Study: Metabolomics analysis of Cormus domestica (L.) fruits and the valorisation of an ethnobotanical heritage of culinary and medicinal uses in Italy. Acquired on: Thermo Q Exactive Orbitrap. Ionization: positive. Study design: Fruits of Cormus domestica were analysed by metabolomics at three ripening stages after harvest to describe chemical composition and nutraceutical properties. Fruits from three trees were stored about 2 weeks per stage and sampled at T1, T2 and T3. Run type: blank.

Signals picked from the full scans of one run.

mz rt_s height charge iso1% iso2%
271.2628 627 3.0e5 - - -
165.9876 627 2.8e5 - - -
162.9913 627 1.3e6 - - -
353.2083 627 3.5e5 - - -
139.0363 628 3.0e5 - - -
149.0181 628 5.0e5 - - -
447.3557 628 4.9e5 - - -
295.2242 628 3.4e5 - - -
340.3933 628 3.6e5 - - -
281.2665 628 3.0e5 - - -
302.2451 629 1.5e6 - - -
559.1307 629 4.0e5 - - -
193.0832 629 3.4e5 - - -
292.2608 629 1.2e6 - - -
207.0015 629 4.5e5 - - -
270.2788 630 1.3e6 - - -
149.0069 630 7.0e5 - - -
795.5437 630 3.6e5 - - -
89.0595 630 3.2e5 - - -
204.9690 630 2.9e5 - - -
377.3256 630 2.0e6 1 22 -
350.3261 630 1.7e6 - - -
162.9913 630 1.5e6 - - -
151.0962 630 1.4e6 - - -
422.3835 630 7.7e5 - - -
409.2663 630 7.6e5 2 54 -
378.3572 630 5.6e5 - - -
333.2995 630 5.4e5 - - -
365.2399 630 5.4e5 - - -
466.4092 630 3.3e5 - - -
169.0465 630 2.8e5 - - -
707.4908 630 1.5e6 1 37 -
195.1224 630 1.0e6 - - -
387.2530 630 9.8e5 2 43 -
421.3518 630 8.9e5 - - -
509.4041 630 4.9e5 - - -
302.9363 630 4.6e5 - - -
457.3129 630 3.6e5 - - -
381.2971 630 3.4e5 - - -
199.0934 630 3.3e5 - - -
184.9951 630 3.3e5 - - -
309.2761 630 3.2e5 - - -
146.0027 630 3.0e5 - - -
277.2135 631 1.6e6 - - -
465.3781 631 6.8e5 - - -
751.5171 631 6.4e5 1 47 -
413.2862 631 5.6e5 - - -
149.0183 631 5.6e5 - - -
431.2790 631 4.8e5 - - -
371.1622 631 4.4e5 - - -
137.0593 631 4.0e5 - - -
553.4304 631 3.4e5 - - -
501.3393 631 3.0e5 - - -
122.0598 631 2.9e5 - - -
139.9877 631 3.3e5 - - -
152.0456 631 3.1e5 - - -
369.2607 631 6.2e5 - - -
339.1572 631 3.3e5 - - -
209.0002 631 3.1e5 - - -
351.3295 632 3.5e5 - - -
428.8014 632 3.2e5 - - -
230.0889 632 3.1e5 - - -
658.5092 632 1.2e6 1 38 -
325.2346 632 8.5e5 - - -
702.5354 632 7.7e5 1 40 -
406.7884 632 4.6e5 - - -
384.7754 632 4.0e5 - - -
614.4831 632 2.0e6 1 29 -
165.0910 632 5.8e5 - - -
746.5615 632 3.8e5 - - -
353.2449 632 3.6e5 - - -
162.9914 633 1.3e6 - - -
175.0961 633 3.2e5 - - -
523.3599 634 4.3e5 - - -
371.2317 634 4.7e5 - - -
137.0591 634 3.1e5 - - -
149.0069 635 6.9e5 - - -
377.2657 635 1.9e6 1 24 -
383.2763 635 5.4e5 - - -
367.2450 635 2.7e5 - - -
162.9914 636 1.2e6 - - -
329.2682 636 3.8e5 - - -
130.0497 636 2.9e5 - - -
149.0229 636 1.3e6 - - -
149.0061 636 7.4e5 - - -
167.0673 636 3.3e5 - - -
291.2292 636 2.8e5 - - -
405.2029 636 5.7e5 - - -
161.9693 636 3.2e5 - - -
643.5262 636 2.7e5 - - -
162.9914 637 1.2e6 - - -
149.0229 637 1.4e6 - - -
339.2502 637 1.0e6 - - -
322.2712 637 7.2e5 - - -
104.0704 637 2.8e5 - - -
169.0842 637 2.8e5 - - -
282.2213 638 1.6e6 1 24 -
149.0182 638 5.9e5 - - -
151.1114 638 3.1e5 - - -
265.2523 638 3.1e5 - - -
